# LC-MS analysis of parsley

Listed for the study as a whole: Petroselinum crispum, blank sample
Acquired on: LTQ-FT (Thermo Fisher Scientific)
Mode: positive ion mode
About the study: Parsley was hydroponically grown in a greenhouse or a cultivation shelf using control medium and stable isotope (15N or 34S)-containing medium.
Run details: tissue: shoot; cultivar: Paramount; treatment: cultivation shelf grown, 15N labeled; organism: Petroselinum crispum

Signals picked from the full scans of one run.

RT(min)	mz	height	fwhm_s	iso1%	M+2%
47.68	217.1640	1.8e5	17	-	-
47.68	217.1710	1.8e5	21	-	-
47.68	650.1327	1.7e5	21	-	-
47.68	652.1998	1.4e5	19	-	-
47.68	118.8044	1.3e5	15	-	-
47.72	651.1547	1.2e8	26	22	5
47.72	217.2802	2.6e6	17	-	-
47.72	216.9458	2.4e6	17	-	-
47.72	649.1566	1.6e6	19	-	-
47.72	130.3152	1.3e6	15	-	-
47.72	325.8345	4.9e5	19	6	-
47.72	162.8547	4.6e5	15	-	-
47.72	162.8561	4.1e5	19	-	-
47.72	130.1948	4.0e5	22	-	-
47.72	325.3330	3.5e5	22	18	-
47.72	130.3553	3.0e5	13	-	-
47.72	325.8398	2.7e5	21	20	-
47.72	647.1718	2.3e5	19	11	26
47.72	655.1890	2.0e5	21	-	-
47.72	118.8377	2.0e5	15	-	-
47.72	130.1148	1.9e5	13	-	-
47.72	162.9188	1.9e5	21	-	-
47.72	108.5567	1.5e5	22	-	-
47.72	216.6126	1.4e5	15	33	-
47.72	650.1115	1.4e5	22	-	-
47.72	162.7296	1.4e5	22	-	-
47.72	650.1947	1.3e5	22	-	-
47.75	656.2004	1.8e5	24	-	-
47.75	651.1950	1.7e5	13	-	-
47.75	118.8042	1.7e5	11	-	-
47.79	650.1538	5.7e6	17	-	-
47.79	217.1687	5.2e6	17	-	-
47.79	130.1548	5.6e5	17	-	-
47.79	187.0612	1.7e5	6	-	-
47.79	186.9779	1.7e5	17	-	-
47.79	118.7708	1.4e5	10	26	-
47.82	210.9635	2.5e5	8	-	-
47.82	712.9323	2.5e5	9	-	-
47.82	211.0688	1.7e5	8	-	-
47.82	187.0605	1.6e5	19	-	-
47.82	260.4309	1.5e5	24	-	-
47.82	434.2118	1.5e5	24	42	-
47.85	216.8347	3.1e5	22	-	-
47.85	714.1368	1.9e5	9	-	-
47.85	600.0805	1.9e5	9	36	-
47.85	598.3817	1.8e5	9	36	-
47.85	128.0550	1.3e5	7	-	-
47.85	223.6316	1.3e5	7	-	-
47.88	130.3153	5.2e5	5	-	-
47.91	130.2351	1.9e5	5	-	-
47.91	652.1169	1.7e5	40	-	-
47.97	1301.3235	1.8e6	17	66	16
48.14	1331.3423	4.6e5	14	44	10
48.17	599.2283	1.2e7	23	33	7
48.17	598.2351	2.9e5	21	-	-
48.39	457.2100	8.0e5	16	19	1
48.45	1363.3603	2.1e5	27	-	-
48.51	683.1760	2.8e6	34	20	2
48.59	681.1659	4.5e7	25	30	-
48.59	1361.3482	1.2e6	41	66	-
48.62	446.1686	1.8e6	18	18	1
48.62	474.2008	6.7e5	18	13	1
48.62	467.0993	2.2e5	18	-	-
48.65	874.3119	2.1e5	16	29	7
48.68	429.1421	9.3e5	22	16	-
48.68	393.1208	4.4e5	22	14	-
48.68	411.1317	4.3e5	22	14	-
48.68	497.1185	1.8e5	15	16	-
48.68	551.1452	1.6e5	21	20	-
48.68	677.2022	1.3e5	13	23	6
48.78	683.2862	2.1e7	15	34	7
48.78	682.2912	1.9e6	15	-	-
48.78	728.3527	3.8e5	15	28	6
48.78	1109.3182	1.7e5	18	43	15
48.81	721.2513	1.5e5	15	28	5
48.93	643.2183	2.4e6	18	33	6
49.08	681.2701	3.2e5	17	25	-
49.14	737.1570	8.4e6	20	36	10
49.21	504.2833	1.3e5	14	14	-
49.25	459.2237	1.4e6	16	24	1
49.35	651.1575	2.2e6	58	32	7
49.35	665.2116	6.2e5	14	32	4
49.38	823.2345	7.8e5	15	39	8
49.49	466.2668	2.2e5	17	14	-
49.88	519.1121	1.7e7	18	24	5
49.88	1037.2312	4.9e5	14	48	9
49.92	519.1252	1.8e5	18	22	-
49.99	767.1717	7.4e5	38	33	5
50.05	613.2736	5.9e5	14	25	3
50.05	483.1367	4.2e5	17	15	2
50.05	630.3005	3.2e5	17	23	3
50.12	572.2576	2.2e5	15	15	2
50.12	425.0943	1.6e5	15	8	-
50.19	599.2282	2.0e5	20	24	3
50.23	711.1960	1.7e5	13	28	3
50.34	512.2723	2.2e5	15	15	1
50.45	737.1959	8.1e5	17	35	7
50.45	679.1913	1.5e5	21	20	-
50.45	654.3003	1.4e5	15	16	3
50.48	483.1365	2.5e5	15	9	-
